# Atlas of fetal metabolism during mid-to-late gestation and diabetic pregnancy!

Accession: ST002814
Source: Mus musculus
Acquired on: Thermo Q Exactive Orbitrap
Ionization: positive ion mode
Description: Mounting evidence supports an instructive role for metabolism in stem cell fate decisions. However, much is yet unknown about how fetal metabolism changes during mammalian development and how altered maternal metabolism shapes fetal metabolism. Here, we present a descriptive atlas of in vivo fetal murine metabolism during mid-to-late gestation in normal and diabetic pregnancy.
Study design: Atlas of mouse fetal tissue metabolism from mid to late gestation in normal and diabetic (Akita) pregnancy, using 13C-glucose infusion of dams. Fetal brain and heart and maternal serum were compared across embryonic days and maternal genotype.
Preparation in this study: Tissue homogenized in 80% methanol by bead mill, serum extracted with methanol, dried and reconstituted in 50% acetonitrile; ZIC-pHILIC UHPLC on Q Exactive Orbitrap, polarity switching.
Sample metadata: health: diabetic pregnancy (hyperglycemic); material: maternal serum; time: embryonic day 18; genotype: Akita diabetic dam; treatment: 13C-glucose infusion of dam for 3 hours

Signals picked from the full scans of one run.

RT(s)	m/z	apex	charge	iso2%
230	212.1156	2.5e4	-	-
230	329.1411	2.4e4	-	-
230	165.0753	2.0e4	-	-
230	183.0760	1.6e4	-	-
233	146.1170	1.5e5	-	-
233	114.0792	1.5e5	-	-
233	114.0333	1.5e5	-	-
233	168.0318	9.7e4	-	-
233	158.1381	8.0e4	-	-
233	115.0864	7.2e4	-	-
233	174.0754	4.3e4	-	-
233	215.1381	4.0e4	-	-
233	190.0138	3.2e4	-	-
233	332.1840	1.7e4	-	-
233	401.1005	1.6e4	-	-
233	330.1441	1.5e4	-	-
236	227.1240	2.0e5	-	-
236	325.1524	1.8e5	1	-
236	166.0275	1.3e5	1	-
236	259.0525	1.2e5	1	-
236	158.0635	7.4e4	-	-
236	136.0477	7.3e4	-	-
236	313.1742	4.9e4	-	-
236	141.0202	4.7e4	-	-
236	241.1059	4.7e4	-	-
236	328.1375	4.5e4	-	-
236	334.1575	3.5e4	-	-
236	200.0911	3.2e4	-	-
236	141.0708	3.2e4	-	-
236	395.3364	3.1e4	-	-
236	174.0577	3.1e4	-	-
236	322.1010	3.0e4	-	-
236	171.0622	2.7e4	-	-
236	211.9954	2.6e4	-	-
236	158.1310	2.6e4	-	-
236	352.1964	2.4e4	-	-
236	600.3535	2.2e4	-	-
236	244.1169	1.9e4	-	-
236	162.9973	1.6e4	-	-
239	181.0522	2.9e5	1	-
239	149.0803	2.0e5	-	-
239	200.2365	1.4e5	1	-
239	115.0631	1.3e5	-	-
239	114.0618	9.5e4	-	-
239	199.1559	9.0e4	2	-
239	237.0860	6.7e4	-	-
239	214.0500	5.1e4	-	-
239	141.0597	4.3e4	-	-
239	241.0418	4.0e4	-	-
239	339.1395	3.4e4	-	-
239	142.0626	3.4e4	-	-
239	101.0711	3.1e4	-	-
239	212.0526	2.8e4	-	-
239	175.1072	2.6e4	-	-
239	136.0865	2.6e4	-	-
239	193.1329	2.2e4	-	-
239	163.0418	1.9e4	-	-
239	254.1221	1.4e4	-	-
242	166.0624	3.0e5	-	-
242	229.1537	2.8e5	1	-
242	226.0813	2.7e5	1	-
242	300.1193	2.6e5	1	-
242	166.0799	2.1e5	-	-
242	148.1326	1.9e5	-	-
242	138.0545	1.3e5	-	-
242	114.0522	1.2e5	-	-
242	114.0983	1.1e5	-	-
242	212.1291	1.1e5	-	-
242	300.1733	1.1e5	-	-
242	114.0347	9.9e4	-	-
242	103.0540	9.6e4	-	-
242	212.0838	9.5e4	-	-
242	212.0621	9.0e4	-	-
242	166.0558	8.9e4	-	-
242	158.0964	8.3e4	-	-
242	652.3733	7.2e4	1	-
242	212.0859	7.1e4	-	-
242	158.1102	6.9e4	-	-
242	447.3564	6.4e4	-	-
242	158.1706	6.0e4	-	-
242	170.0917	5.6e4	-	-
242	113.0597	5.3e4	-	-
242	166.0762	5.2e4	-	-
242	95.0606	4.4e4	-	-
242	191.1100	4.4e4	-	-
242	314.1582	4.1e4	-	-
242	114.0818	4.1e4	-	-
242	218.1014	3.0e4	-	-
242	152.0371	3.0e4	-	-
242	350.1345	2.9e4	-	-
242	91.0539	2.8e4	-	-
242	544.1720	2.6e4	-	-
242	355.0916	2.5e4	-	-
242	422.2135	2.4e4	-	-
242	316.1603	2.3e4	-	-
242	163.0530	1.9e4	-	-
242	207.0386	1.8e4	-	-
242	173.0804	1.8e4	-	-
245	209.1205	3.9e5	-	-
245	210.1240	2.8e5	-	-
245	331.1636	2.8e5	1	-
245	211.1273	2.5e5	-	-
245	294.1533	1.8e5	-	-
245	188.0674	1.7e5	-	-
245	167.0829	1.4e5	-	-
245	404.2162	1.3e5	1	-
245	210.0494	1.0e5	-	-
245	419.2039	1.0e5	-	-
245	149.0593	1.0e5	-	-
245	400.2424	8.2e4	1	-
245	118.0650	8.1e4	-	-
245	425.2240	7.9e4	-	-
245	212.1764	7.3e4	-	-
245	346.1302	6.8e4	-	-
245	131.0488	6.4e4	-	-
245	295.1567	6.4e4	-	-
245	185.0565	6.1e4	-	-
245	158.0658	5.2e4	-	-
245	141.0832	5.1e4	-	-
245	420.2075	4.9e4	-	-
245	143.1175	4.4e4	-	-
245	141.0221	4.3e4	-	-
245	336.1903	4.1e4	-	-
245	472.1796	3.9e4	-	-
245	297.1635	3.7e4	-	-
245	341.0955	3.3e4	-	-
245	171.1371	3.2e4	-	-
245	324.1273	3.0e4	-	-
245	340.0920	2.7e4	-	-
245	77.0383	2.6e4	-	-
245	107.0490	2.5e4	-	-
245	207.1121	2.5e4	-	-
245	158.1257	2.4e4	-	-
245	416.0260	2.3e4	-	-
245	252.1431	2.2e4	-	-
245	276.1428	2.2e4	-	-
245	548.2937	1.8e4	-	-
245	174.1271	1.7e4	-	-
249	162.0755	2.4e5	-	-
249	298.1132	2.4e5	1	-
249	166.0915	1.5e5	-	-
249	186.1117	1.0e5	-	-
249	213.1340	9.0e4	-	-
249	212.1048	8.5e4	-	-
249	212.1267	8.5e4	-	-
249	338.0853	8.1e4	-	-
249	120.0653	7.8e4	-	-
249	301.1378	6.7e4	-	-
249	158.0940	4.7e4	-	-
249	296.1599	4.6e4	-	-
249	244.0624	4.4e4	-	-
249	120.0946	3.9e4	-	-
249	158.1225	3.9e4	-	-
249	141.0460	3.5e4	-	-
249	212.1078	3.5e4	-	-
249	421.2104	3.2e4	-	-
249	201.0514	3.1e4	-	-
249	196.1270	2.8e4	-	-
249	100.1121	2.5e4	-	-
249	184.1172	2.3e4	-	-
249	252.0526	2.2e4	-	-
249	269.1485	2.2e4	-	-
249	421.1357	1.8e4	-	-
249	187.1071	1.5e4	-	-
252	258.0799	8.5e4	-	-
252	302.1585	7.3e4	-	-
252	339.0889	4.3e4	-	-
252	269.0731	4.3e4	-	-
252	416.3250	3.7e4	-	-
252	266.1392	3.6e4	-	-
252	406.1314	3.2e4	-	-
252	247.0914	3.1e4	-	-
252	344.1055	2.8e4	-	-
252	330.0580	2.5e4	-	-
252	194.0475	2.4e4	-	-
252	168.1223	2.2e4	-	-
252	183.0679	2.2e4	-	-
252	329.0827	2.0e4	-	-
252	316.1354	1.7e4	-	-
252	452.3196	1.4e4	-	-
252	196.0796	1.3e4	-	-
255	159.0621	8.3e4	-	-
255	252.1239	7.0e4	-	-
255	298.1656	6.3e4	-	-
255	101.0598	5.3e4	-	-
255	281.1390	4.7e4	-	-
255	227.1380	3.8e4	-	-
255	398.2197	3.5e4	-	-
255	255.1333	2.9e4	-	-
255	150.0756	1.8e4	-	-
258	299.1622	2.0e5	-	-
258	119.0701	1.7e5	-	-
258	254.1394	1.0e5	-	-
258	166.0650	7.3e4	-	-
258	326.2058	5.0e4	-	-
258	178.0855	4.0e4	-	-
258	237.1129	2.9e4	-	-
258	574.3623	2.9e4	-	-
258	253.1431	2.2e4	-	-
261	88.0542	2.1e5	-	-
261	262.1637	1.1e5	-	-
261	89.0729	8.6e4	-	-
261	129.1020	4.7e4	-	-
261	368.2066	4.7e4	-	-
261	88.0809	4.3e4	-	-
261	412.2326	3.5e4	-	-
261	382.1985	3.2e4	-	-
261	210.1131	3.2e4	-	-
261	208.0979	3.1e4	-	-
261	269.1230	2.0e4	-	-
261	438.1947	2.0e4	-	-
261	137.1320	1.5e4	-	-
264	268.1742	1.6e5	-	-
264	144.0551	1.3e5	-	-
264	88.0680	1.2e5	-	-
264	212.1115	8.6e4	-	-
264	144.1486	7.9e4	-	-
264	175.0706	6.3e4	-	-
264	148.0961	5.4e4	-	-
264	372.1474	4.0e4	-	-
264	137.0453	3.3e4	-	-
264	115.1228	2.7e4	-	-
264	350.1426	2.6e4	-	-
264	212.1371	2.5e4	-	-
264	480.1600	2.5e4	-	-
264	250.0787	2.5e4	-	-
268	343.1881	3.9e5	1	-
268	132.0966	3.4e5	-	-
268	132.1221	1.8e5	-	-
268	132.0804	1.4e5	-	-
268	221.0911	1.0e5	-	-
268	118.0498	8.4e4	-	-
268	197.1125	8.1e4	-	-
268	145.0988	7.4e4	-	-
268	132.1115	6.9e4	-	-
268	232.1280	6.6e4	-	-
268	258.1073	6.4e4	-	-
268	157.0602	5.4e4	-	-
268	235.0795	5.4e4	-	-
268	137.0262	5.0e4	-	-
268	168.0761	4.4e4	-	-
268	312.1457	3.2e4	-	-
268	148.0599	2.8e4	-	-
268	219.1692	2.7e4	-	-
268	317.0964	2.4e4	-	-
268	268.1201	2.4e4	-	-
268	271.1388	2.4e4	-	-
268	140.0702	2.3e4	-	-
268	293.1691	1.9e4	-	-
271	144.1207	2.0e5	-	-
271	204.0879	1.7e5	-	-
271	144.1070	9.3e4	-	-
271	413.3718	7.2e4	-	-
271	618.3889	6.6e4	1	-
271	200.1751	5.9e4	-	-
271	341.1552	5.9e4	-	-
271	136.0752	4.7e4	-	-
271	233.0413	4.6e4	-	-
271	258.0935	4.3e4	-	-
271	144.1118	3.9e4	-	-
271	144.1263	3.7e4	-	-
271	197.0527	3.3e4	-	-
271	508.1290	2.0e4	-	-
271	340.2940	2.0e4	-	-
274	76.0761	3.5e5	-	-
274	231.0730	3.0e5	1	-
274	204.1554	2.5e5	-	-
274	204.0424	2.4e5	-	-
274	132.1056	2.3e5	-	-
274	144.1469	2.0e5	-	-
274	192.0646	1.3e5	-	-
274	144.0952	1.2e5	-	-
274	342.3098	1.2e5	1	-
274	132.1082	1.2e5	-	-
274	121.1065	8.7e4	-	-
274	455.1863	8.5e4	-	-
274	85.0279	7.9e4	-	-
274	420.1777	6.8e4	-	-
274	261.1196	5.7e4	-	-
274	176.0651	5.5e4	-	-
274	212.1740	5.1e4	-	-
274	117.1385	5.0e4	-	-
274	399.0173	5.0e4	-	-
274	263.1953	4.3e4	-	-
274	247.0469	3.8e4	-	-
274	376.2310	3.5e4	-	-
274	205.2042	3.4e4	-	-
274	444.2681	3.0e4	-	-
274	430.1525	2.1e4	-	-
278	205.1199	1.2e5	-	-
278	204.1350	1.0e5	-	-
278	121.1081	8.9e4	-	-
278	121.0871	7.1e4	-	-
278	241.0784	5.3e4	-	-
278	439.1835	4.7e4	-	-
278	267.1326	4.7e4	-	-
278	173.1278	4.5e4	-	-
278	239.1050	3.0e4	-	-
278	161.0914	2.9e4	-	-
278	194.0972	1.6e4	-	-
281	122.0688	1.6e5	-	-
281	152.0700	6.2e4	-	-
281	145.0490	5.3e4	-	-
281	130.0493	3.9e4	-	-
281	236.0720	3.3e4	-	-
281	179.0041	3.1e4	-	-
281	244.0884	3.1e4	-	-
281	106.0862	2.8e4	-	-
284	132.0608	4.1e5	1	-
284	132.0961	3.3e5	-	-
284	204.0453	3.1e5	1	-
284	204.2018	1.8e5	-	-
284	102.0662	1.3e5	-	-
284	121.0361	1.2e5	-	-
284	132.0947	1.1e5	-	-
284	204.0820	8.8e4	-	-
284	132.1236	7.8e4	-	-
284	204.1451	7.8e4	-	-
284	204.1034	7.6e4	-	-
284	121.0854	7.1e4	-	-
284	201.1952	7.1e4	-	-
284	204.1646	6.4e4	-	-
284	514.3098	6.3e4	1	-
284	413.1391	4.1e4	-	-
284	321.0404	4.1e4	-	-
284	350.1901	3.8e4	-	-
284	120.0765	2.7e4	-	-
284	77.0794	1.5e4	-	-
287	202.1179	4.2e5	1	69
287	133.0313	3.2e5	-	-
287	370.2319	2.5e5	1	-
287	132.0926	8.4e4	-	-
287	219.0965	8.1e4	1	-
287	174.1118	7.4e4	-	-
287	132.1136	7.2e4	-	-
287	204.1616	7.0e4	-	-
287	204.1063	5.5e4	-	-
287	164.0912	5.4e4	-	-
287	445.1626	5.1e4	-	-
287	210.0784	4.9e4	-	-
287	306.1644	4.6e4	-	-
287	222.1066	4.5e4	-	-
287	91.2858	2.9e4	-	-
287	190.0816	2.7e4	-	-
287	325.1418	2.6e4	-	-
287	111.0552	2.6e4	-	-
287	154.0831	2.3e4	-	-
287	231.1433	2.2e4	-	-
287	204.0764	2.1e4	-	-
287	171.0993	2.1e4	-	-
287	325.1774	2.0e4	-	-
290	132.1190	4.0e5	1	-
290	132.0860	3.9e5	-	-
290	193.0940	1.5e5	-	-
290	118.0771	1.4e5	-	-
290	118.0975	1.4e5	-	-
290	118.0950	1.2e5	-	-
290	133.1330	1.1e5	-	-
290	218.1379	1.0e5	-	-
290	747.2679	7.8e4	1	-
290	280.1377	7.3e4	-	-
290	209.0678	7.2e4	-	-
290	286.1578	6.3e4	-	-
290	118.0752	5.7e4	-	-
290	319.0530	5.5e4	-	-
290	107.9668	5.4e4	-	-
290	312.1095	4.8e4	-	-
290	176.1387	3.5e4	-	-
290	281.1410	2.6e4	-	-
290	340.1114	2.6e4	-	-
290	162.0543	2.4e4	-	-
290	193.1540	2.1e4	-	-
290	333.1674	1.8e4	-	-
293	132.1409	3.2e5	-	-
293	320.1801	2.9e5	-	-
293	204.1975	1.5e5	-	-
293	150.0080	1.5e5	-	-
293	150.0368	1.5e5	-	-
293	321.1835	1.2e5	-	-
293	235.1641	8.7e4	-	-
293	322.1868	6.3e4	-	-
293	150.0829	4.4e4	-	-
293	323.1898	3.2e4	-	-
293	334.0912	3.2e4	-	-
293	171.0758	2.6e4	-	-
293	168.0683	2.2e4	-	-
293	86.1052	1.8e4	-	-
297	118.0896	3.7e5	1	84
297	211.0680	2.9e5	1	21
297	104.0529	2.8e5	-	-
297	361.1444	2.4e5	-	-
297	150.0769	2.3e5	-	-
297	118.0917	2.0e5	-	-
297	150.1059	1.9e5	-	-
297	118.0689	1.7e5	-	-
297	150.0512	1.3e5	-	-
297	172.0396	7.6e4	-	-
297	154.0438	3.9e4	-	-
297	131.0529	3.1e4	-	-
297	262.1275	3.0e4	-	-
